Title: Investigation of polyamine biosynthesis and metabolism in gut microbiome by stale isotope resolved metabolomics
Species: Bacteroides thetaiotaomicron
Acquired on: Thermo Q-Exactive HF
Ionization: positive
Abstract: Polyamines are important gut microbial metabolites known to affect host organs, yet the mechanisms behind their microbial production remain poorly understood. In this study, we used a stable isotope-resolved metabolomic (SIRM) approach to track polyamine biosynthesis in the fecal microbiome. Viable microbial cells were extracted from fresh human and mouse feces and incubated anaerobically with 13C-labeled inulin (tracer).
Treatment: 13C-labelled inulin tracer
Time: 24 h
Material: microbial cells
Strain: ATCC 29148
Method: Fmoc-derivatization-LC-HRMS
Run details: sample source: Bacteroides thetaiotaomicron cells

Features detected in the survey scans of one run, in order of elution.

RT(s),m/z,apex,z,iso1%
532,426.1129,1.2e6,-,-
532,179.5469,1.0e6,-,-
532,193.1013,9.2e5,-,-
533,330.2259,2.6e6,1,13
533,455.1384,1.7e6,2,42
533,688.3359,1.5e6,1,36
533,519.6778,1.5e6,2,68
533,445.1760,1.2e6,-,-
533,295.5781,8.3e5,-,-
533,221.0430,7.9e5,-,-
533,201.0709,3.6e6,-,-
533,217.5476,1.4e6,-,-
533,177.0442,1.2e6,-,-
533,168.0389,9.7e5,-,-
534,286.5727,3.0e6,-,-
534,370.1285,7.1e5,-,-
534,459.1889,2.1e6,1,30
534,169.0466,9.9e5,-,-
535,433.0846,1.8e6,-,-
535,462.2022,2.8e6,-,-
535,575.2122,7.4e5,2,90
537,381.1810,1.9e6,1,33
537,406.6464,9.9e5,2,42
537,460.2231,7.7e5,1,39
537,438.2106,3.9e6,1,14
537,463.2054,8.5e5,-,-
537,88.0237,8.2e5,-,-
538,476.1437,6.8e6,2,53
538,179.0821,3.3e6,-,-
538,392.0580,2.4e6,-,-
538,304.8716,1.3e6,-,-
538,159.0604,9.7e5,-,-
538,277.5943,8.6e5,-,-
538,405.6042,8.5e5,-,-
538,314.3052,7.9e5,-,-
538,155.5411,3.2e6,2,19
538,214.0539,1.8e6,2,35
538,468.1551,9.8e5,2,84
539,426.6094,3.0e6,2,46
539,166.0777,1.6e6,-,-
